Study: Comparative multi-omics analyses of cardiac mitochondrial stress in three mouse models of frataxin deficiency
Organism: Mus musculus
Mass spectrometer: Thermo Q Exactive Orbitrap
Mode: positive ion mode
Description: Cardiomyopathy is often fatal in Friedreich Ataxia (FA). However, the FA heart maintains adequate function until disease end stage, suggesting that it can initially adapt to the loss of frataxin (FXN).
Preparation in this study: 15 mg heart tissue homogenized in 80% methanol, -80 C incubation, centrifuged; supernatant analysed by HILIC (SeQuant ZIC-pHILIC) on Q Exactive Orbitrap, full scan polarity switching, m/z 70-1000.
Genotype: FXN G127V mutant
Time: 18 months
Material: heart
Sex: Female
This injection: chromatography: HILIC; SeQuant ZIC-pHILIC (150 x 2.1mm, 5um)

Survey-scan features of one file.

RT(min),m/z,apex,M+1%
7.32,264.082,7.3e4,-
7.32,309.042,6.1e4,-
7.32,411.057,5.3e4,-
7.32,760.221,3.8e4,-
7.32,259.190,3.8e4,-
7.32,450.063,3.6e4,-
7.32,164.092,3.3e4,-
7.32,178.050,3.3e4,-
7.32,310.129,3.1e4,-
7.34,423.135,3.2e5,15
7.34,249.147,2.4e5,-
7.34,124.076,1.1e5,-
7.34,178.134,7.8e4,-
7.34,132.107,6.4e4,-
7.34,400.183,5.1e4,-
7.34,401.153,4.7e4,-
7.34,208.082,3.7e4,-
7.34,425.015,3.2e4,-
7.34,218.154,3.0e4,-
7.36,327.141,3.5e5,-
7.36,133.072,3.2e5,-
7.36,270.131,3.0e5,12
7.36,255.119,1.5e5,-
7.36,346.118,4.3e4,-
7.36,314.055,4.3e4,-
7.36,307.063,4.0e4,-
7.36,198.168,3.5e4,-
7.36,161.092,3.5e4,-
7.36,224.128,3.1e4,-
7.36,128.046,3.0e4,-
7.38,132.107,7.5e4,-
7.38,189.076,5.3e4,-
7.38,176.103,5.2e4,-
7.38,87.100,5.2e4,-
7.38,144.077,5.0e4,-
7.38,100.039,4.8e4,-
7.38,174.124,4.5e4,-
7.38,685.204,3.9e4,-
7.38,520.133,3.3e4,-
7.38,142.050,3.1e4,-
7.40,430.157,2.2e5,19
7.40,271.097,1.2e5,-
7.40,263.032,6.1e4,-
7.40,176.066,5.1e4,-
7.40,227.139,4.8e4,-
7.40,231.041,4.4e4,-
7.40,504.155,4.0e4,-
7.40,156.102,3.8e4,-
7.40,236.074,2.7e4,-
7.42,293.079,1.3e5,-
7.42,171.028,1.2e5,-
7.42,277.101,1.2e5,-
7.42,132.097,6.1e4,-
7.42,108.081,6.0e4,-
7.42,117.066,5.1e4,-
7.42,156.051,4.7e4,-
7.42,204.995,4.7e4,-
7.42,272.067,4.2e4,-
7.42,196.081,4.2e4,-
7.42,318.078,4.2e4,-
7.42,217.155,3.6e4,-
7.42,172.112,3.0e4,-
7.42,191.082,2.6e4,-
7.44,212.128,2.2e5,14
7.44,162.076,6.6e4,-
7.44,730.167,5.4e4,-
7.44,134.106,3.1e4,-
7.46,185.065,1.5e5,-
7.46,334.055,5.0e4,-
7.46,177.125,4.7e4,-
7.46,198.110,4.4e4,-
7.46,83.057,3.9e4,-
7.46,394.064,3.2e4,-
7.49,212.105,2.5e5,-
7.49,294.155,1.8e5,18
7.49,176.120,8.5e4,-
7.49,276.144,7.5e4,-
7.49,364.017,5.6e4,-
7.49,223.042,4.0e4,-
7.49,229.139,3.7e4,-
7.49,208.025,3.5e4,-
7.49,176.118,3.1e4,-
7.49,133.076,2.9e4,-
7.49,178.036,2.5e4,-
7.51,832.240,3.6e4,-
7.51,106.046,3.0e4,-
7.51,136.040,2.8e4,-
7.51,156.066,2.8e4,-
7.51,157.109,2.8e4,-
7.51,224.051,2.7e4,-
7.51,288.031,2.6e4,-
7.53,217.098,1.8e5,-
7.53,171.077,8.5e4,-
7.53,146.019,8.3e4,-
7.53,297.007,7.4e4,-
7.53,304.008,5.3e4,-
7.53,145.072,5.1e4,-
7.53,322.006,4.6e4,-
7.53,200.034,3.7e4,-
7.53,404.994,3.6e4,-
